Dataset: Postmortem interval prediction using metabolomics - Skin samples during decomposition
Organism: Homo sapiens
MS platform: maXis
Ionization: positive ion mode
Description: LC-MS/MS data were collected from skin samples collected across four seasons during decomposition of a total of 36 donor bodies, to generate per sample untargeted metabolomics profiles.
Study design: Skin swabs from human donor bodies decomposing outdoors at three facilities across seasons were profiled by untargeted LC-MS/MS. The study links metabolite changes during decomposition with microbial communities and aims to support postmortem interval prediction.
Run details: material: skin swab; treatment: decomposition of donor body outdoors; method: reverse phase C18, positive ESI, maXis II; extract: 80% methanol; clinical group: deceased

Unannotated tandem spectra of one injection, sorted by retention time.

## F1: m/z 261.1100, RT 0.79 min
peaks = [
    (160.995,5),
    (179.002,3),
    (195.957,5),
    (203.051,4),
    (209.075,4),
    (217.061,5),
    (227.035,4),
    (230.065,5),
    (234.013,4),
    (261.109,100)
]

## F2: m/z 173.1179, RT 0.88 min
peaks = [
    (95.087,51),
    (109.106,100),
    (114.096,49),
    (119.093,55),
    (125.095,45),
    (126.090,56),
    (137.095,84),
    (155.043,45),
    (155.104,75),
    (156.108,40)
]

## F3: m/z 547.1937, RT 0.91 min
peaks = [
    (203.061,3),
    (233.076,18),
    (337.038,8),
    (337.104,100),
    (338.054,4),
    (338.105,16),
    (511.043,3)
]

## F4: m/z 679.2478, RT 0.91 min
peaks = [
    (337.030,4),
    (337.106,51),
    (338.100,9),
    (339.112,5),
    (365.135,100),
    (366.145,12)
]

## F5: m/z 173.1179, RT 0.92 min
peaks = [
    (97.067,21),
    (109.094,31),
    (113.085,18),
    (126.045,16),
    (150.015,32),
    (155.060,18),
    (155.107,55),
    (156.097,15),
    (156.115,33),
    (173.120,100)
]

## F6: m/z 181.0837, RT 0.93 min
peaks = [
    (99.045,89),
    (105.037,100),
    (133.988,27),
    (163.041,86),
    (163.153,65),
    (164.057,17),
    (177.978,76)
]

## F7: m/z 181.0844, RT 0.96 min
peaks = [
    (81.068,15),
    (97.994,10),
    (107.072,15),
    (112.085,11),
    (113.953,9),
    (145.063,11),
    (154.884,13),
    (165.093,18),
    (177.981,10),
    (181.083,100)
]

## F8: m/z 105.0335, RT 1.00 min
peaks = [
    (105.009,11),
    (105.035,100),
    (105.071,68),
    (105.181,5)
]

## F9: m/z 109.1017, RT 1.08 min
peaks = [
    (108.082,15),
    (109.053,18),
    (109.072,11),
    (109.103,100)
]

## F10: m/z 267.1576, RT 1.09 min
peaks = [
    (111.063,19),
    (116.084,21),
    (132.106,25),
    (155.116,24),
    (205.194,18),
    (223.128,21),
    (227.025,35),
    (251.193,21),
    (265.248,19),
    (267.157,100)
]

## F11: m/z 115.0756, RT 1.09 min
peaks = [
    (96.087,47),
    (115.075,100)
]

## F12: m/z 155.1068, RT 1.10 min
peaks = [
    (91.054,20),
    (101.053,16),
    (106.033,26),
    (109.079,31),
    (109.104,100),
    (126.094,26),
    (137.051,21),
    (137.096,22),
    (153.079,21),
    (155.110,76)
]

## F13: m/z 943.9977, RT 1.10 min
peaks = [
    (255.117,9),
    (356.948,7),
    (370.905,11),
    (430.811,10),
    (545.977,8),
    (555.223,9),
    (686.519,13),
    (689.047,7),
    (815.622,10),
    (943.995,100)
]

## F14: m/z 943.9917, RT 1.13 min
peaks = [
    (351.015,8),
    (405.011,7),
    (548.964,8),
    (686.661,7),
    (689.766,12),
    (734.995,6),
    (809.196,9),
    (810.898,7),
    (906.714,12),
    (943.993,100)
]

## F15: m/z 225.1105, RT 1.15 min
peaks = [
    (178.135,9),
    (191.152,7),
    (225.110,100)
]

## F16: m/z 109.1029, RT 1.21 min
peaks = [
    (109.067,22),
    (109.101,100)
]

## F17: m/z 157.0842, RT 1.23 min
peaks = [
    (139.116,17),
    (139.957,4),
    (157.083,100)
]

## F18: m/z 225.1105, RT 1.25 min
peaks = [
    (105.027,18),
    (137.096,12),
    (153.119,12),
    (166.112,10),
    (179.068,12),
    (180.022,11),
    (181.144,11),
    (189.065,15),
    (209.147,13),
    (225.110,100)
]

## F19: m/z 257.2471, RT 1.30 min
peaks = [
    (117.052,33),
    (117.085,41),
    (163.074,100),
    (164.158,30),
    (191.150,30),
    (223.087,37),
    (230.079,25),
    (233.059,28),
    (240.120,31),
    (251.109,32)
]

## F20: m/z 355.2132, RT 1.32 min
peaks = [
    (183.103,100),
    (184.090,8),
    (185.091,7),
    (195.066,11),
    (195.100,19),
    (196.066,7),
    (220.883,10),
    (233.087,6),
    (233.737,7),
    (327.249,6)
]

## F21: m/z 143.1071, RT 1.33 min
peaks = [
    (85.068,4),
    (86.066,5),
    (97.104,5),
    (107.085,12),
    (125.029,3),
    (125.050,2),
    (125.079,6),
    (125.100,40),
    (126.086,2),
    (143.109,100)
]

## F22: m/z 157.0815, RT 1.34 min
peaks = [
    (139.061,17),
    (139.109,25),
    (157.083,100)
]

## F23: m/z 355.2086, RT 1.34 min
peaks = [
    (182.099,8),
    (183.094,100),
    (183.201,7),
    (184.108,17),
    (195.064,14),
    (195.084,25),
    (196.111,5),
    (233.073,5),
    (245.043,6),
    (281.039,5)
]

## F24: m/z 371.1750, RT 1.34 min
peaks = [
    (149.058,16),
    (183.100,100),
    (184.104,35),
    (211.089,27),
    (229.050,36),
    (229.082,18),
    (240.034,16),
    (245.053,24),
    (247.089,55),
    (369.146,20)
]

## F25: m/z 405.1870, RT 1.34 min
peaks = [
    (163.079,30),
    (199.061,34),
    (217.070,27),
    (233.081,89),
    (235.087,29),
    (245.071,100),
    (263.081,90),
    (339.188,27),
    (359.174,57),
    (363.091,25)
]

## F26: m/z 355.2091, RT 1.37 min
peaks = [
    (124.924,4),
    (157.086,5),
    (181.081,5),
    (183.071,21),
    (183.098,100),
    (183.133,5),
    (184.109,10),
    (195.097,20),
    (247.072,4),
    (297.037,4)
]

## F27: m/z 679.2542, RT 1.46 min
peaks = [
    (247.935,3),
    (337.102,58),
    (338.118,10),
    (365.135,100),
    (366.134,29),
    (367.130,4)
]

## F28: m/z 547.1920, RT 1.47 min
peaks = [
    (221.961,4),
    (233.078,13),
    (269.986,4),
    (337.022,6),
    (337.102,100),
    (338.105,18),
    (363.176,4),
    (366.138,4),
    (366.402,5),
    (387.167,5)
]

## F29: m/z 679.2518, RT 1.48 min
peaks = [
    (243.095,4),
    (337.106,42),
    (338.108,13),
    (357.169,3),
    (365.076,4),
    (365.133,100),
    (366.139,29)
]

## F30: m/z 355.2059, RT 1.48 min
peaks = [
    (165.090,9),
    (183.046,9),
    (183.100,100),
    (184.091,10),
    (195.103,20),
    (196.104,13),
    (197.067,10),
    (207.054,12),
    (209.066,12),
    (247.051,12)
]

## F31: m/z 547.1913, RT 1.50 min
peaks = [
    (233.073,21),
    (337.036,5),
    (337.106,100),
    (338.057,3),
    (338.099,13)
]

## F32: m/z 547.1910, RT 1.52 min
peaks = [
    (233.049,4),
    (233.074,18),
    (234.083,11),
    (283.035,4),
    (337.025,8),
    (337.105,100),
    (338.106,31),
    (347.177,4),
    (375.022,4),
    (425.922,4)
]

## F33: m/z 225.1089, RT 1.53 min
peaks = [
    (127.114,17),
    (133.106,11),
    (207.102,15),
    (207.129,14),
    (209.152,13),
    (225.112,100)
]

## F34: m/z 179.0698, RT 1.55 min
peaks = [
    (179.064,100)
]

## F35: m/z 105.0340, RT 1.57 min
peaks = [
    (104.866,5),
    (105.009,13),
    (105.036,100),
    (105.068,14)
]

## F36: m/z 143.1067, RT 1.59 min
peaks = [
    (97.060,10),
    (107.081,15),
    (108.087,17),
    (125.059,4),
    (125.099,43),
    (143.110,100)
]

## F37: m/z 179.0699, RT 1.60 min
peaks = [
    (95.093,20),
    (105.033,100),
    (105.072,85),
    (125.097,20),
    (133.103,77)
]

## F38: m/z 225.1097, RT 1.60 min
peaks = [
    (95.055,10),
    (95.085,14),
    (185.865,13),
    (191.077,21),
    (206.116,18),
    (207.032,14),
    (207.069,5),
    (209.150,10),
    (217.048,13),
    (225.113,100)
]

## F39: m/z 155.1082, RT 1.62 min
peaks = [
    (95.053,21),
    (97.039,14),
    (109.104,100),
    (110.080,12),
    (119.066,28),
    (127.081,22),
    (131.968,15)
]

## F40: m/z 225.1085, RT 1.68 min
peaks = [
    (109.083,26),
    (172.964,16),
    (189.131,22),
    (190.974,17),
    (200.961,14),
    (206.091,23),
    (207.105,19),
    (207.141,22),
    (219.053,17),
    (225.112,100)
]

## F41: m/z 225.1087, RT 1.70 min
peaks = [
    (105.029,15),
    (109.029,11),
    (147.112,13),
    (163.070,18),
    (167.075,25),
    (192.064,8),
    (195.053,10),
    (207.094,21),
    (209.192,16),
    (225.113,100)
]

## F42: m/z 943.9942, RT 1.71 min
peaks = [
    (164.929,65),
    (275.106,100),
    (305.871,77),
    (361.994,83),
    (423.076,77),
    (481.137,78),
    (511.083,72),
    (666.070,71),
    (708.920,77),
    (741.324,63)
]

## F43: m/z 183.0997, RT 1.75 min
peaks = [
    (95.072,2),
    (99.042,4),
    (108.053,4),
    (109.103,5),
    (159.955,4),
    (161.972,1),
    (165.088,11),
    (167.108,6),
    (183.098,100)
]

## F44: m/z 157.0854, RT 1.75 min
peaks = [
    (86.952,16),
    (110.111,10),
    (111.014,19),
    (139.066,19),
    (139.103,18),
    (157.082,100)
]

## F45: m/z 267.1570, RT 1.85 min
peaks = [
    (171.119,37),
    (177.005,20),
    (181.011,20),
    (197.016,32),
    (220.122,26),
    (245.061,18),
    (249.180,34),
    (250.066,29),
    (263.062,25),
    (267.157,100)
]

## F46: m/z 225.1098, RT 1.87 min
peaks = [
    (98.037,6),
    (99.044,8),
    (146.078,5),
    (168.113,6),
    (187.049,11),
    (200.094,8),
    (202.986,8),
    (209.146,5),
    (219.072,8),
    (225.110,100)
]

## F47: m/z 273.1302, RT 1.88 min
peaks = [
    (105.033,32),
    (111.037,13),
    (129.088,16),
    (154.097,13),
    (155.061,12),
    (159.109,15),
    (215.092,37),
    (245.102,15),
    (271.138,11),
    (273.128,100)
]

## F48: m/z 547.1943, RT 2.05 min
peaks = [
    (233.079,14),
    (337.102,100),
    (338.110,26),
    (339.116,4)
]

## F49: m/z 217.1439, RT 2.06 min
peaks = [
    (133.101,46),
    (153.079,49),
    (181.129,52),
    (183.095,69),
    (183.123,62),
    (184.109,46),
    (197.008,90),
    (199.096,100),
    (215.020,59),
    (217.142,86)
]

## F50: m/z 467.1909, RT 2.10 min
peaks = [
    (225.094,10),
    (253.046,13),
    (261.103,15),
    (267.121,11),
    (285.173,10),
    (309.150,14),
    (331.072,10),
    (337.124,10),
    (449.176,10),
    (467.192,100)
]

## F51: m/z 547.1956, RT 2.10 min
peaks = [
    (233.077,15),
    (337.106,100),
    (338.106,15)
]

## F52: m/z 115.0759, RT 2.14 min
peaks = [
    (115.072,100)
]

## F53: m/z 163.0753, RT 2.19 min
peaks = [
    (85.985,10),
    (91.056,9),
    (91.075,3),
    (105.011,19),
    (105.036,39),
    (130.076,19),
    (163.073,100)
]

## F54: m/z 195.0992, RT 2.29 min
peaks = [
    (105.023,3),
    (105.039,5),
    (107.052,4),
    (135.042,3),
    (151.031,5),
    (163.076,4),
    (179.071,3),
    (180.072,3),
    (190.091,2),
    (195.099,100)
]

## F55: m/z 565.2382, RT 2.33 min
peaks = [
    (163.846,5),
    (250.115,6),
    (251.127,100),
    (253.142,7),
    (337.111,33),
    (338.117,6),
    (365.061,6),
    (365.139,28),
    (366.128,6),
    (563.128,6)
]

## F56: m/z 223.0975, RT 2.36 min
peaks = [
    (97.031,100),
    (99.043,56),
    (164.072,80),
    (183.003,64),
    (183.103,95),
    (198.956,95),
    (204.981,79),
    (205.084,92),
    (205.133,87),
    (207.060,52)
]

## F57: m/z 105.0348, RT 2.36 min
peaks = [
    (105.034,100),
    (105.073,20),
    (105.131,6)
]

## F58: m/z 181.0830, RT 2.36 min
peaks = [
    (93.075,75),
    (95.039,89),
    (110.968,28),
    (119.058,92),
    (135.939,89),
    (163.066,52),
    (165.128,100),
    (169.038,75),
    (173.062,97)
]

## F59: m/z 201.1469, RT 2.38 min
peaks = [
    (86.076,30),
    (99.079,19),
    (111.078,37),
    (164.070,22),
    (165.131,34),
    (167.110,31),
    (183.109,14),
    (183.134,100),
    (184.153,27),
    (201.145,27)
]

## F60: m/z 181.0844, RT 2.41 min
peaks = [
    (109.102,70),
    (111.053,36),
    (112.043,39),
    (120.087,50),
    (121.056,45),
    (135.014,36),
    (135.082,46),
    (157.962,34),
    (163.078,100),
    (165.131,43)
]

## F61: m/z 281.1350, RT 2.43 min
peaks = [
    (149.060,12),
    (156.009,15),
    (204.037,16),
    (205.118,8),
    (244.084,8),
    (259.032,13),
    (265.141,15),
    (279.093,27),
    (279.128,17),
    (281.136,100)
]

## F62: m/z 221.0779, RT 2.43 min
peaks = [
    (97.069,100),
    (121.057,85),
    (149.060,49),
    (155.132,64),
    (158.996,53),
    (159.099,72),
    (161.106,68),
    (176.986,54),
    (181.045,47),
    (211.035,56)
]

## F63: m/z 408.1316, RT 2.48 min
peaks = [
    (109.093,24),
    (198.054,23),
    (229.130,32),
    (233.071,36),
    (235.091,28),
    (249.116,39),
    (250.076,100),
    (255.101,26),
    (268.083,38),
    (349.179,70)
]

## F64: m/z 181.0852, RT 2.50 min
peaks = [
    (93.061,10),
    (97.975,8),
    (102.974,7),
    (121.029,10),
    (121.098,23),
    (149.063,19),
    (163.114,11),
    (165.092,9),
    (168.035,14),
    (181.083,100)
]

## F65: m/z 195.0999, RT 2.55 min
peaks = [
    (115.038,6),
    (126.053,5),
    (126.100,7),
    (135.042,6),
    (159.049,8),
    (159.114,5),
    (163.024,6),
    (168.116,11),
    (191.016,10),
    (195.098,100)
]

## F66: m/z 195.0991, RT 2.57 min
peaks = [
    (103.051,5),
    (107.043,4),
    (123.083,4),
    (139.077,5),
    (165.063,7),
    (177.036,8),
    (177.060,11),
    (177.085,4),
    (181.051,4),
    (195.099,100)
]

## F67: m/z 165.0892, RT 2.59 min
peaks = [
    (93.039,6),
    (105.030,4),
    (120.082,5),
    (147.034,6),
    (150.051,4),
    (154.106,4),
    (165.089,100)
]

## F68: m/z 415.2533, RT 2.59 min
peaks = [
    (89.061,46),
    (133.088,51),
    (177.113,50),
    (221.139,22),
    (233.086,20),
    (283.151,13),
    (327.208,14),
    (371.226,18),
    (413.230,17),
    (415.259,100)
]

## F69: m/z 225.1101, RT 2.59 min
peaks = [
    (99.045,11),
    (109.106,16),
    (119.087,9),
    (127.076,14),
    (149.098,10),
    (191.109,9),
    (191.149,9),
    (207.140,28),
    (209.145,10),
    (225.112,100)
]

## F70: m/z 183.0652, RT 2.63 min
peaks = [
    (95.046,13),
    (97.997,4),
    (123.044,24),
    (155.042,5),
    (155.076,18),
    (156.072,7),
    (159.070,5),
    (159.972,8),
    (165.091,13),
    (183.063,100)
]

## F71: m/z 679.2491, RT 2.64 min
peaks = [
    (167.071,4),
    (337.109,47),
    (338.109,6),
    (365.135,100),
    (366.135,21),
    (367.142,4)
]

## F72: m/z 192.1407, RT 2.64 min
peaks = [
    (105.073,55),
    (121.064,19),
    (122.096,19),
    (140.040,23),
    (143.053,28),
    (147.109,44),
    (157.083,18),
    (175.105,100),
    (175.140,39),
    (192.140,88)
]

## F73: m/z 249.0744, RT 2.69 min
peaks = [
    (167.106,8),
    (171.119,12),
    (175.112,10),
    (184.103,7),
    (215.016,8),
    (227.075,7),
    (231.126,10),
    (233.078,9),
    (241.125,9),
    (249.074,100)
]

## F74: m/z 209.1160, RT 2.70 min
peaks = [
    (99.047,11),
    (99.081,8),
    (105.034,10),
    (124.090,4),
    (125.098,6),
    (133.102,5),
    (149.059,26),
    (163.118,5),
    (191.145,4),
    (209.114,100)
]

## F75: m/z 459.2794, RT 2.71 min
peaks = [
    (89.063,92),
    (133.047,49),
    (177.111,100),
    (233.078,74),
    (235.083,52),
    (251.118,92),
    (261.098,64),
    (267.157,69),
    (283.179,49),
    (285.065,50)
]

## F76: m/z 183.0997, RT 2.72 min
peaks = [
    (93.062,5),
    (141.094,5),
    (155.082,6),
    (160.061,6),
    (162.071,6),
    (165.080,15),
    (165.127,5),
    (167.104,8),
    (177.984,6),
    (183.099,100)
]

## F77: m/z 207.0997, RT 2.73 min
peaks = [
    (85.106,52),
    (99.044,60),
    (105.069,42),
    (117.048,53),
    (121.097,55),
    (133.094,40),
    (149.082,39),
    (165.089,100),
    (181.120,57),
    (189.125,50)
]

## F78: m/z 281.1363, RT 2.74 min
peaks = [
    (85.101,8),
    (181.098,11),
    (235.083,9),
    (247.137,10),
    (247.238,17),
    (265.232,16),
    (265.260,10),
    (279.081,13),
    (279.123,10),
    (281.135,100)
]

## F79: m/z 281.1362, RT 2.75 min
peaks = [
    (95.060,27),
    (95.081,36),
    (111.113,31),
    (115.075,37),
    (127.023,29),
    (263.090,100),
    (263.123,29),
    (265.153,36),
    (265.242,39),
    (279.111,48)
]

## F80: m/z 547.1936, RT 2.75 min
peaks = [
    (113.960,3),
    (181.049,4),
    (233.080,14),
    (234.081,7),
    (238.037,4),
    (303.076,3),
    (337.101,100),
    (338.109,27),
    (339.111,4),
    (343.098,4)
]

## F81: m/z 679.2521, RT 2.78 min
peaks = [
    (181.043,3),
    (337.040,7),
    (337.107,59),
    (338.058,4),
    (338.114,13),
    (365.136,100),
    (366.139,22)
]

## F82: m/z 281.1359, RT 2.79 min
peaks = [
    (161.064,3),
    (165.089,4),
    (183.142,3),
    (184.121,3),
    (221.018,3),
    (248.069,3),
    (263.170,5),
    (265.118,4),
    (265.251,4),
    (281.136,100)
]

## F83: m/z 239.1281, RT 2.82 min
peaks = [
    (105.028,12),
    (118.052,15),
    (119.087,11),
    (151.066,12),
    (163.074,100),
    (164.084,15),
    (167.111,14),
    (177.092,17),
    (215.023,21),
    (223.137,31)
]

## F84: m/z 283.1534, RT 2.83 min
peaks = [
    (95.087,61),
    (112.084,80),
    (123.041,99),
    (133.067,44),
    (157.106,41),
    (167.061,40),
    (205.123,44),
    (265.140,93),
    (265.241,47),
    (281.139,100)
]

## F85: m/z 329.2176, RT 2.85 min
peaks = [
    (149.064,13),
    (151.078,9),
    (175.110,10),
    (241.081,10),
    (285.084,10),
    (287.126,22),
    (311.136,10),
    (313.138,9),
    (327.140,9),
    (329.216,100)
]

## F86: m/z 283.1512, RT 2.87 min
peaks = [
    (123.043,31),
    (129.081,6),
    (177.111,7),
    (181.046,20),
    (215.021,10),
    (226.105,7),
    (265.139,11),
    (265.257,12),
    (281.143,10),
    (283.149,100)
]

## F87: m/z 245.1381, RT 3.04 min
peaks = [
    (97.099,51),
    (99.043,50),
    (118.074,52),
    (165.131,49),
    (189.107,77),
    (196.095,49),
    (198.188,100),
    (207.092,46),
    (208.140,79),
    (227.130,73)
]

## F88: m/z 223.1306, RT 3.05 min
peaks = [
    (99.035,5),
    (135.094,6),
    (135.115,6),
    (165.133,6),
    (181.099,6),
    (181.132,7),
    (185.053,5),
    (207.126,7),
    (207.146,8),
    (223.129,100)
]

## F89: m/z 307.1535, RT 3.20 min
peaks = [
    (127.071,5),
    (167.108,5),
    (168.006,5),
    (176.153,5),
    (183.107,5),
    (231.091,5),
    (289.258,6),
    (290.188,6),
    (305.145,11),
    (307.152,100)
]

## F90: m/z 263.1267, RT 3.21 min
peaks = [
    (161.129,5),
    (205.077,6),
    (227.156,5),
    (228.171,4),
    (236.091,4),
    (243.139,6),
    (245.140,11),
    (247.081,4),
    (261.116,8),
    (263.124,100)
]

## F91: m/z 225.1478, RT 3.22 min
peaks = [
    (96.888,7),
    (163.099,8),
    (165.129,8),
    (177.025,8),
    (189.118,7),
    (195.020,9),
    (207.142,22),
    (209.158,14),
    (215.056,9),
    (225.144,100)
]

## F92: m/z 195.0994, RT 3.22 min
peaks = [
    (101.060,5),
    (107.087,8),
    (125.099,5),
    (133.060,7),
    (133.082,8),
    (149.105,5),
    (166.138,6),
    (177.086,5),
    (190.774,5),
    (195.099,100)
]

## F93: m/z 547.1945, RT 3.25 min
peaks = [
    (233.079,14),
    (337.103,100),
    (338.110,24)
]

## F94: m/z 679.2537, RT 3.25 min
peaks = [
    (267.168,4),
    (325.201,8),
    (335.143,4),
    (337.104,54),
    (338.105,13),
    (365.136,100),
    (365.205,6),
    (366.092,10),
    (366.139,28),
    (367.140,7)
]

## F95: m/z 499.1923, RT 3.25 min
peaks = [
    (153.055,33),
    (233.054,47),
    (233.079,100),
    (247.112,37),
    (283.034,34),
    (285.071,33),
    (306.029,45),
    (452.219,33),
    (459.127,38),
    (497.169,96)
]

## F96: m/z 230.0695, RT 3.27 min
peaks = [
    (105.034,100),
    (149.060,40),
    (150.063,54),
    (160.991,18),
    (178.999,19),
    (197.014,19),
    (211.096,17),
    (212.095,37),
    (215.018,44),
    (230.070,52)
]

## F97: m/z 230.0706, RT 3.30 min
peaks = [
    (105.035,100),
    (106.036,27),
    (149.059,32),
    (150.063,38),
    (160.988,19),
    (163.028,20),
    (197.009,38),
    (212.100,39),
    (215.022,41),
    (230.068,19)
]

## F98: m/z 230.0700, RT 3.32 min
peaks = [
    (105.034,100),
    (149.063,53),
    (150.062,76),
    (160.991,35),
    (180.004,25),
    (197.011,72),
    (212.106,26),
    (213.130,32),
    (213.148,26),
    (215.025,100)
]

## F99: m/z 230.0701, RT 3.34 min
peaks = [
    (105.036,62),
    (106.040,18),
    (149.054,17),
    (150.065,17),
    (178.991,21),
    (193.154,26),
    (197.024,20),
    (211.169,100),
    (215.023,30),
    (223.026,16)
]

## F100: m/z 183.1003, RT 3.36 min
peaks = [
    (95.093,60),
    (109.096,55),
    (112.082,57),
    (123.039,55),
    (123.083,100),
    (149.092,44),
    (159.965,49),
    (165.072,66),
    (165.121,40),
    (167.097,59)
]
